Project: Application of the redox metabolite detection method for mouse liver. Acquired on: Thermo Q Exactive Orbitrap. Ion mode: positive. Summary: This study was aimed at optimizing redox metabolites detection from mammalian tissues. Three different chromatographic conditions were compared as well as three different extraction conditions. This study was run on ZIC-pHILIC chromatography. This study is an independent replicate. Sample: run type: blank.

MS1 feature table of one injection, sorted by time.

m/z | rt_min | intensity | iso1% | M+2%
150.128 | 11.93 | 2.4e4 | - | -
314.146 | 11.93 | 2.4e4 | - | -
170.925 | 11.93 | 1.8e4 | - | -
686.200 | 11.97 | 3.1e4 | - | -
118.065 | 11.97 | 2.6e4 | - | -
223.096 | 12.00 | 2.7e4 | - | -
220.178 | 12.00 | 2.7e4 | - | -
225.196 | 12.04 | 2.9e4 | - | -
165.091 | 12.04 | 2.5e4 | - | -
304.860 | 12.04 | 2.5e4 | - | -
224.186 | 12.04 | 2.4e4 | - | -
405.299 | 12.04 | 2.2e4 | - | -
111.117 | 12.04 | 2.2e4 | - | -
344.034 | 12.04 | 2.1e4 | - | -
204.087 | 12.08 | 2.9e4 | - | -
123.080 | 12.08 | 2.8e4 | - | -
211.952 | 12.08 | 2.7e4 | - | -
124.076 | 12.08 | 2.5e4 | - | -
249.206 | 12.08 | 2.5e4 | - | -
157.086 | 12.08 | 2.3e4 | - | -
223.945 | 12.08 | 2.3e4 | - | -
145.134 | 12.08 | 1.9e4 | - | -
277.180 | 12.08 | 1.9e4 | - | -
154.123 | 12.08 | 1.8e4 | - | -
448.290 | 12.08 | 1.7e4 | - | -
230.140 | 12.11 | 3.1e4 | - | -
424.363 | 12.11 | 2.9e4 | - | -
87.044 | 12.11 | 2.9e4 | - | -
394.352 | 12.11 | 2.8e4 | - | -
535.265 | 12.11 | 2.2e4 | - | -
152.071 | 12.11 | 2.2e4 | - | -
220.133 | 12.15 | 2.6e4 | - | -
531.310 | 12.15 | 2.6e4 | - | -
230.175 | 12.15 | 2.5e4 | - | -
124.097 | 12.15 | 2.4e4 | - | -
227.201 | 12.15 | 2.3e4 | - | -
144.175 | 12.15 | 2.1e4 | - | -
96.044 | 12.19 | 3.0e4 | - | -
157.122 | 12.19 | 2.9e4 | - | -
182.190 | 12.19 | 2.9e4 | - | -
178.131 | 12.19 | 2.8e4 | - | -
175.133 | 12.19 | 2.7e4 | - | -
492.404 | 12.19 | 2.3e4 | - | -
194.154 | 12.19 | 2.0e4 | - | -
170.925 | 12.19 | 1.9e4 | - | -
144.066 | 12.22 | 2.6e4 | - | -
226.936 | 12.22 | 2.6e4 | - | -
164.107 | 12.22 | 2.4e4 | - | -
432.238 | 12.22 | 2.2e4 | - | -
111.117 | 12.22 | 1.9e4 | - | -
251.070 | 12.26 | 3.0e4 | - | -
166.107 | 12.26 | 2.9e4 | - | -
131.086 | 12.26 | 2.7e4 | - | -
413.266 | 12.26 | 2.6e4 | - | -
153.127 | 12.26 | 2.3e4 | - | -
157.029 | 12.30 | 2.9e4 | - | -
220.199 | 12.30 | 2.9e4 | - | -
108.081 | 12.30 | 2.5e4 | - | -
308.279 | 12.30 | 2.4e4 | - | -
118.069 | 12.30 | 2.2e4 | - | -
326.147 | 12.30 | 2.1e4 | - | -
125.096 | 12.33 | 3.0e4 | - | -
526.431 | 12.33 | 2.8e4 | - | -
350.326 | 12.33 | 2.7e4 | - | -
125.038 | 12.33 | 2.4e4 | - | -
159.157 | 12.33 | 2.4e4 | - | -
106.086 | 12.33 | 2.2e4 | - | -
572.488 | 12.33 | 2.1e4 | - | -
184.133 | 12.33 | 1.9e4 | - | -
457.158 | 12.37 | 2.8e4 | - | -
195.138 | 12.37 | 2.6e4 | - | -
156.077 | 12.37 | 2.4e4 | - | -
123.081 | 12.41 | 2.9e4 | - | -
255.232 | 12.41 | 2.4e4 | - | -
116.017 | 12.41 | 2.3e4 | - | -
126.091 | 12.44 | 2.7e4 | - | -
121.101 | 12.44 | 2.5e4 | - | -
199.133 | 12.48 | 2.2e4 | - | -
220.133 | 12.48 | 2.2e4 | - | -
174.112 | 12.48 | 2.1e4 | - | -
155.070 | 12.48 | 2.0e4 | - | -
760.218 | 12.52 | 3.0e4 | - | -
612.181 | 12.52 | 3.0e4 | - | -
164.107 | 12.52 | 2.9e4 | - | -
197.117 | 12.52 | 2.4e4 | - | -
238.180 | 12.52 | 2.4e4 | - | -
144.175 | 12.52 | 2.3e4 | - | -
153.128 | 12.52 | 2.0e4 | - | -
125.038 | 12.52 | 1.9e4 | - | -
157.134 | 12.55 | 2.9e4 | - | -
247.166 | 12.55 | 2.7e4 | - | -
178.123 | 12.55 | 2.5e4 | - | -
261.121 | 12.55 | 2.4e4 | - | -
116.002 | 12.55 | 2.4e4 | - | -
374.857 | 12.55 | 2.0e4 | - | -
202.144 | 12.59 | 2.8e4 | - | -
124.076 | 12.59 | 2.7e4 | - | -
250.892 | 12.59 | 2.7e4 | - | -
221.074 | 12.59 | 2.4e4 | - | -
127.112 | 12.59 | 2.4e4 | - | -
152.071 | 12.59 | 2.3e4 | - | -
189.149 | 12.59 | 2.3e4 | - | -
234.134 | 12.59 | 2.2e4 | - | -
89.071 | 12.59 | 1.7e4 | - | -
346.031 | 12.63 | 2.3e4 | - | -
444.332 | 12.63 | 2.1e4 | - | -
156.102 | 12.66 | 2.5e4 | - | -
624.235 | 12.66 | 2.3e4 | - | -
165.091 | 12.66 | 2.3e4 | - | -
280.175 | 12.66 | 2.2e4 | - | -
181.122 | 12.70 | 3.0e4 | - | -
135.081 | 12.70 | 2.8e4 | - | -
251.070 | 12.70 | 2.7e4 | - | -
302.868 | 12.70 | 2.7e4 | - | -
223.169 | 12.70 | 2.5e4 | - | -
240.142 | 12.70 | 2.5e4 | - | -
322.909 | 12.70 | 2.4e4 | - | -
405.299 | 12.70 | 2.4e4 | - | -
180.102 | 12.70 | 2.2e4 | - | -
197.117 | 12.70 | 2.2e4 | - | -
130.050 | 12.70 | 2.0e4 | - | -
238.165 | 12.70 | 1.9e4 | - | -
261.946 | 12.70 | 1.7e4 | - | -
309.227 | 12.70 | 1.5e4 | - | -
198.017 | 12.73 | 2.5e4 | - | -
492.404 | 12.73 | 2.2e4 | - | -
196.118 | 12.73 | 1.9e4 | - | -
179.092 | 12.73 | 1.8e4 | - | -
220.182 | 12.77 | 2.5e4 | - | -
305.251 | 12.77 | 1.7e4 | - | -
223.064 | 12.77 | 1.7e4 | - | -
260.149 | 12.77 | 1.7e4 | - | -
117.960 | 12.81 | 3.1e4 | - | -
175.133 | 12.81 | 2.9e4 | - | -
136.076 | 12.81 | 2.6e4 | - | -
118.065 | 12.81 | 2.2e4 | - | -
415.211 | 12.81 | 2.1e4 | - | -
832.237 | 12.81 | 2.0e4 | - | -
273.960 | 12.81 | 1.8e4 | - | -
124.097 | 12.81 | 1.7e4 | - | -
182.190 | 12.84 | 2.5e4 | - | -
333.334 | 12.84 | 2.4e4 | - | -
220.920 | 12.88 | 2.6e4 | - | -
270.279 | 12.88 | 2.0e4 | - | -
223.096 | 12.92 | 2.9e4 | - | -
362.211 | 12.92 | 2.7e4 | - | -
445.119 | 12.92 | 2.2e4 | - | -
162.984 | 12.92 | 2.2e4 | - | -
476.198 | 12.92 | 2.1e4 | - | -
150.128 | 12.92 | 2.0e4 | - | -
686.200 | 12.95 | 3.1e4 | - | -
375.937 | 12.95 | 3.0e4 | - | -
135.081 | 12.95 | 2.6e4 | - | -
457.158 | 12.95 | 2.3e4 | - | -
251.047 | 12.95 | 2.2e4 | - | -
125.037 | 12.95 | 2.1e4 | - | -
314.147 | 12.95 | 2.0e4 | - | -
154.086 | 12.99 | 3.0e4 | - | -
144.175 | 12.99 | 2.6e4 | - | -
368.425 | 12.99 | 2.3e4 | - | -
444.331 | 12.99 | 2.1e4 | - | -
197.017 | 12.99 | 2.0e4 | - | -
152.107 | 12.99 | 1.9e4 | - | -
241.155 | 13.03 | 3.1e4 | - | -
142.086 | 13.03 | 2.9e4 | - | -
221.074 | 13.03 | 2.9e4 | - | -
212.165 | 13.03 | 2.8e4 | - | -
225.196 | 13.03 | 2.4e4 | - | -
372.065 | 13.03 | 2.3e4 | - | -
413.266 | 13.03 | 2.2e4 | - | -
380.337 | 13.03 | 2.0e4 | - | -
222.112 | 13.03 | 2.0e4 | - | -
213.149 | 13.03 | 2.0e4 | - | -
326.146 | 13.03 | 1.9e4 | - | -
172.141 | 13.03 | 1.8e4 | - | -
227.200 | 13.06 | 2.8e4 | - | -
189.149 | 13.06 | 2.7e4 | - | -
261.946 | 13.06 | 2.4e4 | - | -
148.025 | 13.06 | 2.0e4 | - | -
128.071 | 13.10 | 2.8e4 | - | -
156.077 | 13.14 | 2.8e4 | - | -
526.431 | 13.14 | 2.8e4 | - | -
126.091 | 13.14 | 2.4e4 | - | -
468.389 | 13.14 | 2.4e4 | - | -
162.984 | 13.14 | 2.4e4 | - | -
247.167 | 13.14 | 2.3e4 | - | -
760.218 | 13.14 | 2.2e4 | - | -
417.039 | 13.14 | 2.2e4 | - | -
346.031 | 13.14 | 2.1e4 | - | -
240.142 | 13.17 | 2.9e4 | - | -
174.112 | 13.17 | 2.9e4 | - | -
545.460 | 13.17 | 2.8e4 | - | -
202.144 | 13.17 | 2.6e4 | - | -
220.178 | 13.17 | 2.6e4 | - | -
185.154 | 13.17 | 2.5e4 | - | -
179.091 | 13.17 | 2.4e4 | - | -
277.923 | 13.17 | 2.2e4 | - | -
492.405 | 13.17 | 2.2e4 | - | -
374.063 | 13.17 | 2.1e4 | - | -
482.405 | 13.17 | 2.0e4 | - | -
124.097 | 13.17 | 2.0e4 | - | -
272.258 | 13.17 | 1.8e4 | - | -
358.980 | 13.21 | 2.9e4 | - | -
198.113 | 13.21 | 2.7e4 | - | -
173.117 | 13.21 | 2.6e4 | - | -
183.138 | 13.21 | 2.4e4 | - | -
132.102 | 13.21 | 2.3e4 | - | -
280.175 | 13.21 | 2.1e4 | - | -
197.117 | 13.21 | 2.0e4 | - | -
124.041 | 13.21 | 1.7e4 | - | -
832.238 | 13.21 | 1.6e4 | - | -
405.299 | 13.25 | 2.5e4 | - | -
163.112 | 13.25 | 2.3e4 | - | -
233.211 | 13.25 | 1.6e4 | - | -
170.118 | 13.28 | 2.6e4 | - | -
159.157 | 13.28 | 2.0e4 | - | -
164.128 | 13.28 | 2.0e4 | - | -
409.183 | 13.32 | 2.3e4 | - | -
326.146 | 13.32 | 1.9e4 | - | -
432.238 | 13.32 | 1.7e4 | - | -
166.107 | 13.36 | 3.1e4 | - | -
125.038 | 13.36 | 2.2e4 | - | -
760.219 | 13.36 | 2.1e4 | - | -
198.017 | 13.36 | 2.1e4 | - | -
327.078 | 13.39 | 2.9e4 | - | -
165.087 | 13.39 | 2.8e4 | - | -
157.134 | 13.39 | 2.6e4 | - | -
151.075 | 13.39 | 2.4e4 | - | -
342.169 | 13.39 | 1.8e4 | - | -
225.185 | 13.39 | 1.7e4 | - | -
415.211 | 13.43 | 3.1e4 | - | -
152.071 | 13.43 | 3.0e4 | - | -
173.165 | 13.43 | 3.0e4 | - | -
482.405 | 13.43 | 2.9e4 | - | -
247.167 | 13.43 | 2.6e4 | - | -
132.102 | 13.43 | 2.5e4 | - | -
274.944 | 13.43 | 2.4e4 | - | -
87.044 | 13.43 | 2.4e4 | - | -
408.272 | 13.43 | 2.3e4 | - | -
312.167 | 13.43 | 2.2e4 | - | -
124.041 | 13.43 | 2.1e4 | - | -
275.258 | 13.43 | 2.0e4 | - | -
121.101 | 13.43 | 1.9e4 | - | -
570.457 | 13.43 | 1.8e4 | - | -
273.960 | 13.46 | 2.9e4 | - | -
279.180 | 13.46 | 2.0e4 | - | -
142.939 | 13.46 | 2.0e4 | - | -
200.173 | 13.50 | 2.1e4 | - | -
170.925 | 13.54 | 3.0e4 | - | -
314.147 | 13.54 | 2.7e4 | - | -
230.175 | 13.54 | 2.5e4 | - | -
344.034 | 13.54 | 2.5e4 | - | -
327.253 | 13.54 | 2.1e4 | - | -
165.091 | 13.54 | 1.9e4 | - | -
198.113 | 13.57 | 2.6e4 | - | -
153.127 | 13.57 | 2.5e4 | - | -
204.088 | 13.57 | 2.5e4 | - | -
82.014 | 13.57 | 2.5e4 | - | -
223.064 | 13.57 | 2.5e4 | - | -
148.025 | 13.61 | 3.0e4 | - | -
111.117 | 13.61 | 2.7e4 | - | -
302.869 | 13.61 | 2.6e4 | - | -
183.138 | 13.61 | 2.2e4 | - | -
198.017 | 13.61 | 2.0e4 | - | -
464.143 | 13.65 | 2.9e4 | - | -
551.218 | 13.65 | 2.5e4 | - | -
624.235 | 13.65 | 2.4e4 | - | -
476.198 | 13.65 | 2.2e4 | - | -
350.326 | 13.65 | 2.1e4 | - | -
200.173 | 13.65 | 2.0e4 | - | -
224.186 | 13.65 | 1.7e4 | - | -
336.105 | 13.65 | 1.4e4 | - | -
226.097 | 13.68 | 2.9e4 | - | -
132.102 | 13.68 | 2.5e4 | - | -
164.107 | 13.68 | 2.3e4 | - | -
102.055 | 13.68 | 2.2e4 | - | -
215.164 | 13.68 | 2.0e4 | - | -
259.190 | 13.68 | 1.7e4 | - | -
262.165 | 13.68 | 1.5e4 | - | -
223.169 | 13.72 | 2.0e4 | - | -
116.002 | 13.76 | 2.4e4 | - | -
415.211 | 13.76 | 2.2e4 | - | -
157.086 | 13.76 | 2.1e4 | - | -
225.196 | 13.76 | 1.7e4 | - | -
212.149 | 13.76 | 1.4e4 | - | -
409.183 | 13.79 | 3.0e4 | - | -
164.128 | 13.79 | 2.2e4 | - | -
187.097 | 13.79 | 2.2e4 | - | -
140.107 | 13.79 | 2.1e4 | - | -
209.190 | 13.79 | 1.7e4 | - | -
142.939 | 13.83 | 2.2e4 | - | -
249.206 | 13.83 | 2.0e4 | - | -
108.081 | 13.83 | 2.0e4 | - | -
178.903 | 13.83 | 1.7e4 | - | -
130.050 | 13.83 | 1.6e4 | - | -
254.994 | 13.87 | 2.5e4 | - | -
154.123 | 13.87 | 2.2e4 | - | -
165.068 | 13.87 | 1.6e4 | - | -
444.332 | 13.90 | 2.2e4 | - | -
184.920 | 13.90 | 1.6e4 | - | -
155.047 | 13.94 | 2.3e4 | - | -
171.993 | 13.94 | 2.3e4 | - | -
125.038 | 13.94 | 2.3e4 | - | -
620.436 | 13.98 | 3.1e4 | - | -
124.097 | 13.98 | 2.5e4 | - | -
162.100 | 13.98 | 2.1e4 | - | -
182.024 | 13.98 | 1.9e4 | - | -
552.215 | 13.98 | 1.8e4 | - | -
204.123 | 13.98 | 1.8e4 | - | -
91.054 | 13.98 | 1.6e4 | - | -
157.086 | 14.01 | 2.6e4 | - | -
150.128 | 14.01 | 2.2e4 | - | -
708.488 | 14.01 | 1.9e4 | - | -
158.081 | 14.01 | 1.7e4 | - | -
202.144 | 14.04 | 2.4e4 | - | -
448.350 | 14.04 | 2.3e4 | - | -
233.211 | 14.04 | 2.3e4 | - | -
201.123 | 14.04 | 1.6e4 | - | -
206.089 | 14.04 | 1.5e4 | - | -
280.175 | 14.06 | 3.0e4 | - | -
220.920 | 14.06 | 2.9e4 | - | -
208.154 | 14.06 | 2.3e4 | - | -
259.190 | 14.06 | 1.8e4 | - | -
413.266 | 14.06 | 1.7e4 | - | -
141.127 | 14.06 | 1.5e4 | - | -
173.117 | 14.09 | 2.8e4 | - | -
545.460 | 14.09 | 2.7e4 | - | -
288.253 | 14.09 | 2.1e4 | - | -
156.077 | 14.09 | 2.1e4 | - | -
177.976 | 14.09 | 1.9e4 | - | -
173.081 | 14.09 | 1.7e4 | - | -
203.223 | 14.09 | 1.3e4 | - | -
130.050 | 14.11 | 2.8e4 | - | -
240.142 | 14.11 | 2.6e4 | - | -
499.205 | 14.11 | 2.5e4 | - | -
145.134 | 14.11 | 2.5e4 | - | -
96.044 | 14.11 | 2.4e4 | - | -
350.326 | 14.11 | 2.2e4 | - | -
512.415 | 14.11 | 2.0e4 | - | -
74.097 | 14.11 | 1.6e4 | - | -
159.157 | 14.14 | 2.6e4 | - | -
417.040 | 14.14 | 2.4e4 | - | -
112.076 | 14.14 | 2.2e4 | - | -
312.167 | 14.14 | 2.1e4 | - | -
164.128 | 14.14 | 2.0e4 | - | -
184.133 | 14.14 | 2.0e4 | - | -
212.164 | 14.14 | 1.9e4 | - | -
172.141 | 14.14 | 1.7e4 | - | -
178.903 | 14.16 | 2.7e4 | - | -
116.017 | 14.16 | 2.7e4 | - | -
220.199 | 14.16 | 2.4e4 | - | -
277.923 | 14.16 | 2.0e4 | - | -
166.086 | 14.16 | 2.0e4 | - | -
124.041 | 14.16 | 2.0e4 | - | -
570.456 | 14.16 | 1.9e4 | - | -
186.113 | 14.16 | 1.9e4 | - | -
137.025 | 14.16 | 1.9e4 | - | -
336.105 | 14.16 | 1.8e4 | - | -
111.055 | 14.16 | 1.7e4 | - | -
331.011 | 14.16 | 1.5e4 | - | -
119.040 | 14.16 | 1.5e4 | - | -
327.078 | 14.19 | 3.1e4 | - | -
664.462 | 14.19 | 2.4e4 | - | -
170.925 | 14.21 | 2.4e4 | - | -
144.066 | 14.21 | 2.0e4 | - | -
222.112 | 14.21 | 1.9e4 | - | -
139.087 | 14.21 | 1.8e4 | - | -
196.126 | 14.21 | 1.7e4 | - | -
236.149 | 14.21 | 1.7e4 | - | -
212.149 | 14.21 | 1.7e4 | - | -
394.352 | 14.21 | 1.6e4 | - | -
154.923 | 14.21 | 1.6e4 | - | -
375.937 | 14.24 | 3.0e4 | - | -
360.362 | 14.24 | 2.8e4 | - | -
492.404 | 14.24 | 2.5e4 | - | -
189.112 | 14.24 | 1.6e4 | - | -
317.149 | 14.24 | 1.6e4 | - | -
293.174 | 14.26 | 2.7e4 | - | -
249.206 | 14.26 | 2.7e4 | - | -
130.065 | 14.26 | 2.4e4 | - | -
234.134 | 14.26 | 2.4e4 | - | -
217.180 | 14.26 | 2.1e4 | - | -
198.017 | 14.26 | 1.9e4 | - | -
133.101 | 14.29 | 2.3e4 | - | -
409.183 | 14.29 | 2.2e4 | - | -
142.939 | 14.29 | 2.2e4 | - | -
179.092 | 14.29 | 2.0e4 | - | -
162.984 | 14.29 | 1.8e4 | - | -
175.097 | 14.29 | 1.8e4 | - | -
438.841 | 14.29 | 1.8e4 | - | -
137.060 | 14.29 | 1.8e4 | - | -
182.024 | 14.29 | 1.7e4 | - | -
175.133 | 14.31 | 3.1e4 | - | -
82.014 | 14.31 | 3.1e4 | - | -
464.144 | 14.31 | 3.0e4 | - | -
223.169 | 14.31 | 2.6e4 | - | -
211.097 | 14.31 | 2.5e4 | - | -
116.002 | 14.31 | 2.5e4 | - | -
227.128 | 14.31 | 2.5e4 | - | -
129.091 | 14.31 | 2.3e4 | - | -
